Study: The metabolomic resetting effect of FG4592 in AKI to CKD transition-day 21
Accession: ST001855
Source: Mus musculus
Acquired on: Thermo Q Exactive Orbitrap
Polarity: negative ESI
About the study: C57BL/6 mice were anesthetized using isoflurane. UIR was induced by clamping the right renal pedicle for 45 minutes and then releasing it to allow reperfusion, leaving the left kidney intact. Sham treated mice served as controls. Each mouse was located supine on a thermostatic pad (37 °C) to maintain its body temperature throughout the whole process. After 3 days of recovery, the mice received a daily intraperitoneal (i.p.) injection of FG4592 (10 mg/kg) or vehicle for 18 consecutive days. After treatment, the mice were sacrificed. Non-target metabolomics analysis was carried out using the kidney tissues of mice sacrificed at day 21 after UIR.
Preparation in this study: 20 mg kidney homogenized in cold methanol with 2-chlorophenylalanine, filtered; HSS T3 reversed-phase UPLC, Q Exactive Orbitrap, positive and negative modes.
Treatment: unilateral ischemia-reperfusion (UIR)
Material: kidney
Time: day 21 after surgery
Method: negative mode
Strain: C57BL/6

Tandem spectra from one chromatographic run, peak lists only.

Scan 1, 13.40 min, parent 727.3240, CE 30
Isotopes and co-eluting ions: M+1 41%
311.2966 = 2; 325.1851 = 100; 326.1881 = 7

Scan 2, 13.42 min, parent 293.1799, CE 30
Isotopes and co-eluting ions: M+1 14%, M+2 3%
96.9587 = 20; 221.1543 = 1; 236.1054 = 1; 293.1802 = 100

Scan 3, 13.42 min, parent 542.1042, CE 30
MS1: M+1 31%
61.9869 = 100; 78.9170 = 3; 224.0688 = 3; 255.2332 = 15; 256.2366 = 28; 257.2401 = 3; 274.8820 = 2; 276.8794 = 5;
390.9673 = 3; 481.3143 = 4

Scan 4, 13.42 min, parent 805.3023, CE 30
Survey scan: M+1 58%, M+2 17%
115.9195 = 4; 152.9944 = 3; 255.2334 = 15; 256.2360 = 6; 257.2403 = 2; 279.2340 = 12; 280.2371 = 11; 281.2480 = 10;
282.2522 = 3; 325.1851 = 100; 326.1890 = 8; 627.5203 = 2

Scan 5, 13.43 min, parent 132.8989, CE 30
90.0084 = 2; 97.9299 = 1; 99.9242 = 1; 107.0351 = 2; 115.9194 = 54; 116.9196 = 4; 132.8991 = 100

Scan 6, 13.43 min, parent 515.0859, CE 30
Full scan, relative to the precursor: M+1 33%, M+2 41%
112.9840 = 3; 214.9136 = 2; 329.0016 = 2; 347.0118 = 100; 348.0125 = 12; 365.0227 = 4; 383.1211 = 3; 461.0992 = 18;
462.1014 = 3; 469.2125 = 2

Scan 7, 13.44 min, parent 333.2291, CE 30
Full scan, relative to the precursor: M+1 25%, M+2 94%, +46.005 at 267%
154.9462 = 34; 172.9570 = 5; 275.1512 = 92; 276.1523 = 7; 287.0446 = 5; 333.2298 = 100

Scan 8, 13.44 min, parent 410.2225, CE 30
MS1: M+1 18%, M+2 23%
61.9865 = 15; 78.9572 = 15; 94.9788 = 3; 113.1417 = 2; 152.9947 = 100; 153.9988 = 4; 171.0047 = 3; 233.1052 = 4;
266.3030 = 3; 301.8630 = 3; 325.1844 = 22; 351.1495 = 4; 369.2995 = 2; 374.2468 = 13; 391.2340 = 33; 392.2387 = 20

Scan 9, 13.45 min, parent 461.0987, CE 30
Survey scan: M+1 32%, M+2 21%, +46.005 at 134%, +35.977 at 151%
61.9869 = 1; 78.9572 = 2; 82.9520 = 1; 84.9498 = 14; 99.9241 = 2; 115.9189 = 7; 116.9271 = 2; 140.0110 = 3;
152.9932 = 1; 163.1116 = 4; 164.1149 = 1; 196.0374 = 7; 283.1725 = 2; 284.1739 = 4; 296.1766 = 1; 298.9552 = 2;
310.9913 = 9; 329.0014 = 45; 330.0021 = 5; 331.3567 = 1; 347.0115 = 27; 348.0119 = 2; 431.0522 = 6; 443.0886 = 10;
449.0625 = 5; 461.0992 = 100

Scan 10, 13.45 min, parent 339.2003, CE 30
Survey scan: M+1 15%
61.9866 = 1; 73.9037 = 1; 74.0226 = 1; 130.0860 = 3; 133.9211 = 1; 163.1118 = 19; 183.0116 = 1; 197.0285 = 1;
305.2962 = 1; 339.1999 = 100

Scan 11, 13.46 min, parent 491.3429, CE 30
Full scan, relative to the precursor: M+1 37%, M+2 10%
433.2642 = 100; 434.2660 = 19

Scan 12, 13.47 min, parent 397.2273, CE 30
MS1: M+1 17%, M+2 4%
74.0232 = 2; 96.9587 = 8; 122.9741 = 1; 360.2545 = 1; 397.2273 = 100

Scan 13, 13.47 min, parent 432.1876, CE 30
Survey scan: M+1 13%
100.9319 = 5; 101.9225 = 2; 101.9322 = 5; 115.9194 = 98; 116.9196 = 75; 117.9175 = 100; 118.9249 = 9; 152.9945 = 5;
172.9537 = 3; 173.9549 = 5; 174.9520 = 6; 177.9024 = 12; 178.9112 = 16; 179.9094 = 2; 194.9048 = 5; 227.0476 = 18;
269.0347 = 3; 355.1690 = 26; 356.1725 = 9; 385.1795 = 19; 386.1840 = 8; 414.1850 = 3; 432.1939 = 21

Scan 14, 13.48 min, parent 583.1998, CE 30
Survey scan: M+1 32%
61.9869 = 90; 65.0810 = 6; 66.9151 = 7; 78.9573 = 32; 115.9192 = 12; 116.9268 = 31; 150.0726 = 7; 152.9948 = 43;
161.8205 = 7; 196.8944 = 40; 236.9253 = 27; 286.0695 = 8; 297.2800 = 100; 298.2832 = 28; 413.1903 = 10; 443.4129 = 8;
501.7534 = 7; 524.3403 = 14

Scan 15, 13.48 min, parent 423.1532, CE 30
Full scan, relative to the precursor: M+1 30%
61.9868 = 14; 80.9637 = 100; 81.9632 = 4; 82.9595 = 33; 82.9671 = 5; 376.2523 = 2

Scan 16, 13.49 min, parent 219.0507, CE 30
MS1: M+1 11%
75.1018 = 24; 88.0386 = 100; 93.0325 = 29; 146.0816 = 30; 172.9577 = 93; 175.1114 = 35

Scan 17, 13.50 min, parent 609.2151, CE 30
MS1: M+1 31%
61.9866 = 4; 78.9574 = 44; 82.9523 = 12; 84.9493 = 18; 112.9840 = 4; 115.9193 = 51; 116.9272 = 50; 142.9427 = 4;
150.9791 = 20; 152.9947 = 76; 171.0054 = 23; 172.9537 = 43; 179.8914 = 46; 180.8997 = 27; 196.8944 = 79; 197.8947 = 4;
205.9066 = 6; 218.9155 = 4; 219.9214 = 4; 234.9097 = 6; 235.9181 = 36; 236.9262 = 100; 237.9269 = 5; 252.9208 = 19;
264.9587 = 4; 270.9326 = 11; 278.9370 = 16; 281.2489 = 15; 309.9561 = 13; 381.1763 = 4; 461.1425 = 6; 501.1734 = 26;
518.1747 = 16; 561.1923 = 5; 573.1934 = 5; 609.2162 = 15

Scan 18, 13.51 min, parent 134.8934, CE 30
92.0238 = 1; 99.9244 = 1; 134.8935 = 100

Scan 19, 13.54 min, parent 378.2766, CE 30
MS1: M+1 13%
53.9215 = 4; 60.0147 = 4; 94.9789 = 6; 98.0584 = 5; 200.9450 = 6; 270.8769 = 5; 275.1519 = 18; 331.2283 = 5;
331.2677 = 8; 333.2308 = 100; 361.0019 = 5

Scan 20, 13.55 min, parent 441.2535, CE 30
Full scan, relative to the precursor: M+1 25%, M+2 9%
61.9867 = 2; 96.9587 = 8; 110.0707 = 1; 154.0611 = 3; 441.2539 = 100

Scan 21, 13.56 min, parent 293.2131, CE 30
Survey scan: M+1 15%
64.9233 = 3; 96.9586 = 3; 171.9363 = 3; 183.1383 = 80; 184.1422 = 4; 193.1589 = 4; 211.1338 = 13; 220.1458 = 7;
221.1539 = 28; 235.1701 = 7; 236.1054 = 27; 275.2032 = 46; 293.2135 = 100

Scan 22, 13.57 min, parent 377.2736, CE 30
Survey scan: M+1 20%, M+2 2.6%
50.7849 = 23; 53.7507 = 24; 59.6940 = 29; 63.9934 = 30; 65.8905 = 25; 69.6586 = 25; 72.1247 = 29; 92.6704 = 100;
92.6759 = 63; 109.0719 = 27; 149.2762 = 30; 159.4933 = 31; 284.6467 = 34

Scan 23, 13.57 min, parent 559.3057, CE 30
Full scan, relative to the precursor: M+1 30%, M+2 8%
152.9948 = 9; 245.0433 = 3; 283.2650 = 6; 287.2750 = 3; 331.2651 = 100; 332.2684 = 12

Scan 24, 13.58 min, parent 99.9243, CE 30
57.0331 = 4; 59.0123 = 4; 71.0123 = 3; 73.0280 = 5; 99.9244 = 100

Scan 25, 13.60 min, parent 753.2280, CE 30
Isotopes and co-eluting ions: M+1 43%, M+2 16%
68.0898 = 3; 78.9575 = 32; 95.1023 = 3; 132.9817 = 4; 179.8912 = 6; 196.8940 = 5; 241.8481 = 7; 277.9459 = 4;
279.3127 = 3; 285.1274 = 15; 351.0476 = 7; 369.0577 = 100; 370.0599 = 13; 432.0242 = 7; 651.2863 = 42; 676.4873 = 3;
705.2075 = 21; 753.2297 = 50

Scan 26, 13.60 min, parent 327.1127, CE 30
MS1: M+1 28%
52.0243 = 19; 54.0812 = 19; 77.9549 = 25; 83.0483 = 25; 84.0959 = 23; 161.9646 = 28; 171.1018 = 40; 193.9799 = 25;
211.1341 = 100

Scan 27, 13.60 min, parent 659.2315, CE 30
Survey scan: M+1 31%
61.9869 = 90; 78.9573 = 70; 115.9189 = 58; 116.9272 = 83; 121.0534 = 10; 134.1260 = 10; 150.9789 = 18; 152.9946 = 100;
171.0049 = 14; 172.9547 = 19; 179.8912 = 57; 196.8941 = 68; 205.9078 = 13; 220.0761 = 11; 222.1705 = 10; 235.9186 = 40;
236.9259 = 84; 252.9219 = 17; 291.9458 = 12; 360.3956 = 12; 393.9651 = 11

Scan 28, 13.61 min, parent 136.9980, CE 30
65.9971 = 12; 93.0332 = 71; 94.0281 = 7; 99.9242 = 17; 109.0030 = 100

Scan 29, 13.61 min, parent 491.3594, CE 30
433.2640 = 100; 434.2658 = 18

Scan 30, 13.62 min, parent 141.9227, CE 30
99.9244 = 100; 100.9245 = 7; 109.9327 = 16; 141.9227 = 13
